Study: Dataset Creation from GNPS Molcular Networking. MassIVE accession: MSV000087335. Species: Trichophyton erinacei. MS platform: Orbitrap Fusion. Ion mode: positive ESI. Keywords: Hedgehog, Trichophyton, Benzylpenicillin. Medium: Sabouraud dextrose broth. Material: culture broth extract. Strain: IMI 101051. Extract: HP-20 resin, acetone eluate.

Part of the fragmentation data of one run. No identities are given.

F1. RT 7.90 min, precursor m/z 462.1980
# peak_mz	I(rel)
444.209	9999
396.213	3828
426.176	1954
445.170	1088
318.170	965
397.234	459

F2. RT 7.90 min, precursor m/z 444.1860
# peak_mz	I(rel)
396.147	9999
426.202	4975
408.213	2483
397.100	745
427.166	684
409.151	462

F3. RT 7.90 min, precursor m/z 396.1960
# peak_mz	I(rel)
283.093	9999
350.187	3003
210.128	2593
284.060	1972
164.150	1064
351.204	673
378.124	538
188.067	470
328.177	414
379.079	414

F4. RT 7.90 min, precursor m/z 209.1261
# peak_mz	I(rel)
191.109	9999
163.116	2954
86.085	2705
181.132	2473
192.049	2167
149.115	1808
164.045	1626
165.069	928
161.147	460
167.080	437

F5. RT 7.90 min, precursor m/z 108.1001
# peak_mz	I(rel)
80.064	9999
79.100	9931
52.944	3440
68.013	2910
81.069	2018

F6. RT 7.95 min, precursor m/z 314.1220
# peak_mz	I(rel)
181.066	9999
146.070	7533
296.098	6840
286.102	6425
269.138	3813
295.044	3728
168.996	3259
268.114	2461
267.143	2203
297.040	2079

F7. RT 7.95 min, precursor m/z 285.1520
# peak_mz	I(rel)
197.098	9999
268.083	7919
222.136	6191
267.091	6166
257.162	3701
239.104	3005
212.068	2820
130.063	2534
168.099	2488
188.144	2427

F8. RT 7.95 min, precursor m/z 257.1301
# peak_mz	I(rel)
229.093	9999
213.194	9237
239.112	5932
196.072	4594
185.078	3398
168.108	2447
214.190	1594
211.163	1413
240.082	1351
229.922	1350

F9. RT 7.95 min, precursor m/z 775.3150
# peak_mz	I(rel)
490.214	9999
286.120	3855
405.221	3391
433.183	2827
587.184	2759
757.266	2424
491.266	2095
756.198	2005
758.289	1520
559.343	1496

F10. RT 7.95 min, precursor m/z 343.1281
# peak_mz	I(rel)
189.078	9999
155.127	5302
268.118	3388
127.006	2500
325.024	815
340.914	729
189.983	674
229.033	643
267.117	403

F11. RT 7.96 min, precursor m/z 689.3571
# peak_mz	I(rel)
661.342	9999
436.208	4401
493.239	4211
671.380	3689
662.351	3044
422.234	2068
521.283	1933
672.349	1399
437.225	1197
592.294	1102

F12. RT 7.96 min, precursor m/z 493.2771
# peak_mz	I(rel)
465.277	9999
475.206	4934
466.263	2627
476.300	1658
283.168	1592
380.156	1557
406.262	1261
379.209	1202
351.204	910
396.217	866

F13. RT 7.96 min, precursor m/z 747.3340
# peak_mz	I(rel)
729.237	9999
730.238	4213
480.165	4191
728.335	3491
535.176	2780
672.536	1920
536.249	1863
711.252	1717
677.200	1506
719.243	1329

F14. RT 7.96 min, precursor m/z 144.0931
# peak_mz	I(rel)
98.099	9999
88.044	8481
60.020	1104
116.060	527

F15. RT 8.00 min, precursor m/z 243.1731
# peak_mz	I(rel)
172.154	9999
198.224	7167
200.119	6943
226.087	2126
216.163	1256
173.119	923
199.208	865
201.064	635

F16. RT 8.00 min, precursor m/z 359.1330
# peak_mz	I(rel)
316.149	9999
243.109	9125
341.127	3386
317.114	1996
244.044	1631
281.091	1144
297.093	1031
172.112	748
323.110	735
342.022	612

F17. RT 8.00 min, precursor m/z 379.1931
# peak_mz	I(rel)
245.080	9999
244.068	8442
243.097	7553
361.087	3686

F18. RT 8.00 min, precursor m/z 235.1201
# peak_mz	I(rel)
207.118	9999
179.125	7021
218.176	4987
151.092	2893
208.156	2348
206.125	1656
190.137	1405
175.137	1267
150.018	1175
130.009	911

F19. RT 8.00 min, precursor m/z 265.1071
# peak_mz	I(rel)
235.096	9999
236.057	9027
237.124	8710
223.159	8300
247.136	7924
222.173	6191
195.090	4384
167.055	3257
211.110	2898
169.012	2418

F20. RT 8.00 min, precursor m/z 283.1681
# peak_mz	I(rel)
239.086	9999
211.142	2445
265.111	2380
247.118	2291
235.155	2031
240.037	1749
223.102	1117
236.151	663
266.056	454

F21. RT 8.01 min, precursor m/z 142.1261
# peak_mz	I(rel)
86.054	9999
124.071	2125
100.070	1203

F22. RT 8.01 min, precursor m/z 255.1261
# peak_mz	I(rel)
237.156	9999
225.209	7748
223.969	4184
209.177	4052
226.165	3300
228.010	2514
195.002	2268
210.071	2179
198.164	2091
214.007	2042

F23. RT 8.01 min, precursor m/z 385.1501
# peak_mz	I(rel)
192.106	9999
220.055	5248
339.131	1957
367.173	1626
193.084	1204
220.974	669
287.019	668
311.134	460
164.019	416

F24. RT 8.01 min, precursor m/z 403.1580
# peak_mz	I(rel)
355.145	9999
289.105	4421
385.162	3269
287.124	1714
254.144	1305
384.106	1297
367.149	1060
375.101	922
386.141	889
356.191	865

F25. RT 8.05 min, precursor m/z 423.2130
# peak_mz	I(rel)
405.207	9999
357.203	6264
406.141	1187
279.157	1122
387.236	922
358.232	504

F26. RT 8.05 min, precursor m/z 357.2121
# peak_mz	I(rel)
244.076	9999
311.153	8442
164.105	5795
312.213	2335
210.129	2311
245.044	1687
165.052	1227
198.048	1041
141.123	659
135.077	499

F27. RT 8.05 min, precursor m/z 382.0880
# peak_mz	I(rel)
364.229	9999
353.145	8676
365.108	6537
363.072	6298
265.992	4287
290.013	3510
336.286	3491
354.139	3376
337.195	3252
335.072	2798

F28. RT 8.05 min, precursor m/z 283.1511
# peak_mz	I(rel)
227.142	9999
255.144	2593
265.142	2243
228.018	1612
256.104	1015
247.163	759
266.116	700
205.077	532

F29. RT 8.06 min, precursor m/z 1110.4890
# peak_mz	I(rel)
1092.452	9999
1091.345	6332
1093.416	4907
1074.351	4284
1056.208	2815
941.532	2712
1057.327	2464
1064.226	2196
1009.387	2047
1065.413	2047

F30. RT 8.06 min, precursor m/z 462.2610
# peak_mz	I(rel)
444.180	9999
426.138	3032
445.191	2612
396.232	2514
443.289	1040
397.216	957
318.166	851
427.124	810
414.101	570
434.239	551
